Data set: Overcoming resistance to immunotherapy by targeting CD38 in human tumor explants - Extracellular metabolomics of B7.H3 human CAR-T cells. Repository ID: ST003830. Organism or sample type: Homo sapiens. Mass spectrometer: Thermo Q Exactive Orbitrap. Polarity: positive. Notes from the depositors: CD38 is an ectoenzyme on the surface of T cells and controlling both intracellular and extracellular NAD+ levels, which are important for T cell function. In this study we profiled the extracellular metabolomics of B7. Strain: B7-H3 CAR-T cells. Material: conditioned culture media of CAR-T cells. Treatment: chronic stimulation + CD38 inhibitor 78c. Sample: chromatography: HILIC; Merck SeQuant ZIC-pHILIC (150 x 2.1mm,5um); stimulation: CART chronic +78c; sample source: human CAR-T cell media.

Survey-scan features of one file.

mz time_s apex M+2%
257.128 122 7.7e5 -
91.053 123 3.3e6 -
505.212 123 1.8e6 -
437.236 123 9.3e5 -
176.044 123 7.6e5 -
148.076 123 7.3e5 -
70.065 123 6.3e5 -
174.058 124 2.8e6 -
347.083 124 1.8e6 -
393.209 124 9.9e5 -
115.037 124 7.9e5 -
366.148 124 7.4e5 -
353.047 125 2.8e6 -
432.311 125 2.8e6 -
128.053 125 2.7e6 -
450.322 125 2.7e6 -
665.208 125 1.7e6 -
415.303 125 9.3e5 -
467.349 125 6.2e5 -
263.121 126 2.1e6 -
244.191 126 1.6e6 -
367.175 126 1.4e6 -
371.227 126 1.2e6 -
313.237 126 7.5e5 -
472.304 126 6.1e5 -
151.123 126 5.3e5 -
170.118 128 2.9e6 -
226.180 128 2.3e6 -
199.097 128 1.8e6 -
644.228 128 1.7e6 -
193.144 128 1.7e6 -
414.301 128 1.7e6 -
309.145 128 1.5e6 -
617.246 128 1.2e6 -
349.258 128 8.7e5 -
177.102 128 5.7e5 -
193.109 128 4.9e5 -
309.272 128 4.2e5 -
167.118 129 2.7e6 -
329.093 129 2.1e6 -
253.143 129 2.0e6 -
135.102 129 2.0e6 -
533.326 129 1.9e6 -
151.050 129 1.5e6 -
137.082 129 1.2e6 -
212.128 129 1.1e6 -
231.149 129 9.7e5 -
275.139 129 8.9e5 -
316.248 129 8.3e5 -
315.264 129 7.8e5 -
122.071 129 7.3e5 -
368.095 129 6.7e5 -
279.171 129 5.2e5 -
345.067 129 4.6e5 -
111.080 129 4.6e5 -
280.165 129 4.2e5 -
274.119 129 4.1e5 -
321.090 130 1.6e6 -
251.175 130 1.5e6 -
212.100 130 1.5e6 -
156.138 130 1.3e6 -
249.135 130 1.2e6 -
339.155 130 1.2e6 -
534.312 130 1.1e6 -
233.124 130 1.0e6 -
449.136 130 9.6e5 -
267.076 130 7.5e5 -
578.338 130 7.4e5 -
136.087 130 6.5e5 -
267.159 130 6.5e5 -
142.123 130 5.7e5 -
260.113 130 5.0e5 -
255.106 130 4.7e5 -
225.123 130 4.6e5 -
230.129 130 4.6e5 -
615.230 130 3.4e5 -
313.176 130 3.2e5 -
197.129 131 3.8e6 -
508.175 131 2.9e6 -
490.286 131 1.9e6 -
226.071 131 1.7e6 -
229.155 131 1.3e6 -
305.157 131 1.2e6 -
302.233 131 1.1e6 -
212.165 131 9.2e5 -
171.065 131 8.6e5 -
169.097 131 7.6e5 -
168.138 131 6.4e5 -
315.134 131 6.2e5 -
510.319 131 5.7e5 -
373.082 131 5.6e5 -
165.076 131 5.6e5 -
321.131 131 5.3e5 -
483.344 131 5.1e5 -
482.159 131 4.7e5 -
314.232 131 4.7e5 -
161.092 131 4.6e5 -
330.145 131 4.1e5 -
235.054 131 4.0e5 -
154.123 131 4.0e5 -
255.159 131 3.9e5 -
107.086 131 3.6e5 -
230.175 131 3.6e5 -
188.074 131 3.5e5 -
281.095 132 3.4e6 -
250.107 132 3.3e6 -
402.234 132 3.1e6 -
325.122 132 3.0e6 -
466.201 132 3.0e6 -
545.207 132 3.0e6 -
446.260 132 2.7e6 -
274.107 132 2.5e6 -
183.077 132 1.9e6 -
475.219 132 1.7e6 -
325.103 132 1.7e6 -
466.316 132 1.4e6 -
163.075 132 1.3e6 -
288.217 132 1.3e6 -
231.113 132 1.2e6 -
262.151 132 1.1e6 -
249.123 132 1.1e6 -
299.149 132 1.1e6 -
162.091 132 1.1e6 -
222.113 132 1.0e6 -
253.071 132 9.9e5 -
287.233 132 8.4e5 -
135.081 132 8.1e5 -
291.134 132 6.7e5 -
283.111 132 6.4e5 -
300.217 132 5.3e5 -
167.107 132 5.1e5 -
500.185 132 4.8e5 -
152.107 132 4.8e5 -
220.043 132 4.5e5 -
235.133 132 4.1e5 -
178.097 132 3.9e5 -
165.102 132 3.9e5 -
230.139 132 3.8e5 -
247.119 132 3.5e5 -
237.149 132 3.5e5 -
304.129 133 2.7e6 -
227.103 133 2.3e6 -
215.139 133 1.9e6 -
174.149 133 1.4e6 -
566.136 133 1.4e6 -
162.076 133 1.3e6 -
153.102 133 1.2e6 -
261.131 133 1.1e6 -
187.144 133 1.0e6 -
347.103 133 8.5e5 -
165.066 133 8.2e5 -
151.087 133 8.0e5 -
200.145 133 7.9e5 -
284.133 133 7.8e5 -
194.118 133 6.6e5 -
261.121 133 6.4e5 -
158.081 133 5.8e5 -
390.089 133 5.7e5 -
140.107 133 4.6e5 -
228.123 133 4.5e5 -
249.087 133 4.3e5 -
184.170 133 4.2e5 -
383.226 133 3.9e5 -
184.097 135 1.4e6 -
476.093 135 8.3e5 -
128.107 135 6.9e5 -
271.165 135 6.0e5 -
341.171 135 4.7e5 -
238.107 135 3.6e5 -
225.087 136 2.6e6 -
358.207 136 1.6e6 -
260.139 136 1.3e6 -
274.201 136 8.2e5 -
217.097 136 4.9e5 -
156.102 136 4.2e5 -
279.098 137 4.7e5 -
328.139 137 3.8e5 -
128.954 138 1.4e6 -
234.077 138 1.3e6 -
155.082 138 1.2e6 -
283.030 138 9.4e5 -
152.082 138 8.3e5 -
194.085 138 8.0e5 -
200.055 138 5.8e5 -
215.085 138 5.4e5 -
211.046 138 5.2e5 -
195.113 138 4.0e5 -
130.123 138 3.5e5 -
217.105 139 2.2e6 -
159.092 139 2.0e6 -
274.092 139 1.1e6 -
136.076 139 1.0e6 -
177.112 139 7.5e5 -
104.107 140 1.3e6 -
212.149 140 1.3e6 -
166.050 140 1.1e6 -
158.154 140 8.7e5 -
186.113 140 7.0e5 -
133.086 140 6.7e5 -
269.139 140 6.2e5 -
